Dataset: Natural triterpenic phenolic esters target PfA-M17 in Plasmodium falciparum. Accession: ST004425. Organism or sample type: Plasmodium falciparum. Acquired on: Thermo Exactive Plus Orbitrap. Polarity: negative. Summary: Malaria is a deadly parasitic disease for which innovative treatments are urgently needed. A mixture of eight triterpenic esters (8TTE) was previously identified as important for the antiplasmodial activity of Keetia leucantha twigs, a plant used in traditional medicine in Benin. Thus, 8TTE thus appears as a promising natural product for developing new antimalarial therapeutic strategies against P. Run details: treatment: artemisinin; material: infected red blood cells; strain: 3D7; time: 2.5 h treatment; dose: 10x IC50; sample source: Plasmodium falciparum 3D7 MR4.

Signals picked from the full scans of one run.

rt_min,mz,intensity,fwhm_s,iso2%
7.35,204.123,6.3e5,11,-
7.35,510.857,5.5e5,9,-
7.37,220.942,9.5e5,5,-
7.37,122.975,8.0e5,5,-
7.38,193.035,2.2e6,7,-
7.38,194.942,8.3e5,2,-
7.39,650.928,8.0e5,5,6
7.40,552.951,2.1e6,5,5
7.40,89.024,7.2e5,9,-
7.40,519.050,2.1e6,3,4
7.40,155.001,5.9e5,5,-
7.40,617.026,4.3e5,3,-
7.41,304.229,6.8e5,4,-
7.41,150.055,5.1e5,6,-
7.42,140.986,2.4e6,5,-
7.42,196.894,6.6e5,7,-
7.43,141.016,2.3e6,3,-
7.43,217.002,4.8e5,5,-
7.44,429.056,1.1e6,5,-
7.46,344.243,1.1e6,4,-
7.46,272.186,5.5e5,4,-
7.46,203.092,5.4e5,5,-
7.46,229.191,5.2e5,3,-
7.46,237.061,4.6e5,9,-
7.47,280.238,3.3e6,3,-
7.47,275.196,1.3e6,3,-
7.47,345.274,1.2e6,3,-
7.47,273.217,8.5e5,4,-
7.47,218.102,8.2e5,3,-
7.47,172.134,8.0e5,5,-
7.47,310.201,8.0e5,4,-
7.47,219.086,7.8e5,5,-
7.47,221.102,6.0e5,4,-
7.47,332.243,5.5e5,3,-
7.47,235.118,5.3e5,3,-
7.47,290.196,5.0e5,4,-
7.47,127.040,5.0e5,3,-
7.47,331.259,4.9e5,3,-
7.47,174.113,4.8e5,5,-
7.47,158.082,4.8e5,3,-
7.47,159.066,4.7e5,4,-
7.48,140.976,4.1e6,3,-
7.48,193.035,4.1e6,8,1
7.48,140.986,2.9e6,7,-
7.48,89.024,2.9e6,4,-
7.48,101.024,1.6e6,4,-
7.48,236.077,1.5e6,5,-
7.48,174.946,1.5e6,3,-
7.48,327.168,1.2e6,3,-
7.48,195.050,1.1e6,10,-
7.48,412.881,1.0e6,3,-
7.48,348.193,8.3e5,3,-
7.48,202.144,8.3e5,4,-
7.48,158.118,8.2e5,5,-
7.48,142.972,6.3e5,4,-
7.48,102.019,5.3e5,5,-
7.48,290.152,4.8e5,3,-
7.48,272.933,4.5e5,3,-
7.48,383.230,4.5e5,2,-
7.48,228.159,4.2e5,3,-
7.49,103.040,3.7e6,4,-
7.49,155.001,3.6e6,7,4
7.49,122.975,2.3e6,8,-
7.49,314.904,1.9e6,3,-
7.49,119.034,1.8e6,7,28
7.49,372.080,1.7e6,3,-
7.49,174.956,1.5e6,4,-
7.49,164.956,1.2e6,3,-
7.49,201.016,9.6e5,3,-
7.49,198.917,8.0e5,3,-
7.49,211.000,5.9e5,3,-
7.49,187.000,5.8e5,3,-
7.50,265.168,2.6e6,5,31
7.50,402.090,1.9e6,3,-
7.50,387.009,1.8e6,4,-
7.50,134.943,1.7e6,2,-
7.50,321.230,1.3e6,3,29
7.50,349.053,8.2e5,4,-
7.50,127.001,7.3e5,4,-
7.50,320.198,7.1e5,3,29
7.50,308.199,5.1e5,3,31
7.50,423.028,4.8e5,4,-
7.51,177.040,4.7e6,8,1
7.51,154.928,2.3e6,3,-
7.51,211.073,8.7e5,4,33
7.51,156.925,8.1e5,3,-
7.51,316.215,5.5e5,4,36
7.51,294.998,4.9e5,7,-
7.51,322.170,4.7e5,2,-
7.51,197.058,4.4e5,4,-
7.52,249.173,1.4e6,4,32
7.52,284.154,1.2e6,2,67
7.52,250.157,1.1e6,3,32
7.52,87.008,6.6e5,6,-
7.52,286.134,5.4e5,3,68
7.52,116.972,5.0e5,5,-
7.53,216.092,1.8e6,4,72
7.53,195.042,6.8e5,5,-
7.53,214.113,4.3e5,4,62
7.55,141.016,2.6e6,3,-
7.55,134.894,1.3e6,4,-
7.55,204.091,9.8e5,33,-
7.56,132.946,4.7e6,4,-
7.56,229.011,3.8e6,5,2
7.56,197.807,3.6e6,5,48
7.56,195.810,3.0e6,5,-
7.56,92.928,7.1e5,5,-
7.56,326.987,6.0e5,5,-
7.56,94.925,4.9e5,7,-
7.57,325.114,1.3e6,5,-
7.60,87.045,4.3e6,5,-
7.60,272.088,1.3e6,5,-
7.60,326.063,8.7e5,5,31
7.62,171.006,2.9e6,2,-
7.64,96.969,4.3e6,4,-
7.64,87.045,3.9e6,5,-
7.65,132.946,2.3e6,2,-
7.65,146.045,1.0e6,2,-
7.65,206.982,9.1e5,2,37
7.66,268.982,1.1e6,5,2
7.67,343.019,8.5e5,4,3
7.68,197.807,1.1e6,8,-
7.71,155.001,8.2e5,7,-
7.72,87.045,3.7e6,5,-
7.72,290.087,7.8e5,8,-
7.72,89.024,5.4e5,2,-
7.78,92.928,5.3e5,13,-
7.80,125.001,1.1e6,2,-
7.81,233.077,1.1e6,5,-
7.82,260.153,2.9e6,16,-
7.82,132.946,1.5e6,5,-
7.83,197.807,1.0e6,3,-
7.83,195.810,7.8e5,3,-
7.83,203.066,6.6e5,3,-
7.84,171.006,4.0e6,3,-
7.84,157.025,1.2e6,5,1
7.85,155.001,2.2e6,2,-
7.85,125.001,2.0e6,8,-
7.89,128.035,2.6e6,2,-
7.89,92.928,8.7e5,6,-
7.89,141.016,6.7e5,2,-
7.90,126.998,7.1e5,8,-
7.91,197.807,2.9e6,4,48
7.91,195.810,2.2e6,4,-
7.91,170.996,8.9e5,4,-
7.91,134.943,8.1e5,20,-
7.91,146.982,5.2e5,7,-
7.92,144.030,3.3e6,2,-
7.92,164.011,3.0e6,2,-
7.92,132.946,2.3e6,9,-
7.92,194.946,1.3e6,8,-
7.92,201.100,7.4e5,15,-
7.92,94.980,5.5e5,4,-
7.93,126.019,3.9e6,2,-
7.93,203.097,5.1e5,19,-
7.94,134.894,1.2e6,22,-
7.94,152.002,7.8e5,5,-
7.95,141.016,4.7e6,3,-
7.96,126.019,4.7e6,4,6
7.96,226.011,8.7e5,5,-
7.96,180.006,6.2e5,6,-
7.96,257.077,4.3e5,3,-
7.97,122.975,1.9e6,12,-
7.97,185.993,5.9e5,5,-
7.97,210.037,4.6e5,5,-
7.99,146.045,5.7e5,8,-
8.01,116.972,1.1e6,7,-
8.04,132.946,1.6e6,26,-
8.04,246.977,1.2e6,7,-
8.04,170.996,4.3e5,5,-
8.05,229.011,4.6e6,16,-
8.05,110.985,2.6e6,3,-
8.05,211.000,1.6e6,7,-
8.05,370.008,8.6e5,7,32
8.06,334.032,3.3e6,7,2
8.07,287.051,1.5e6,5,-
8.07,290.042,5.2e5,7,-
8.07,250.157,4.5e5,40,-
8.09,146.961,7.5e5,8,-
8.12,110.985,4.0e6,7,1
8.12,321.230,7.6e5,30,-
8.12,223.038,5.5e5,7,-
8.13,289.032,1.7e6,11,2
8.13,284.154,8.2e5,50,-
8.13,119.034,7.7e5,100,-
8.13,265.168,7.3e5,57,-
8.13,168.943,5.7e5,8,-
8.17,103.040,2.7e6,4,-
8.22,156.925,4.6e5,66,-
8.23,103.040,3.0e6,6,-
8.24,116.972,1.7e6,22,-
8.24,154.928,1.4e6,31,-
8.24,286.151,5.5e5,50,-
8.25,216.092,2.9e6,44,67
8.25,92.928,1.4e6,18,-
8.25,94.925,9.1e5,51,-
8.25,252.173,4.8e5,47,37
8.30,171.006,1.0e6,14,-
8.31,283.069,1.1e6,6,32
8.31,218.089,1.8e6,21,-
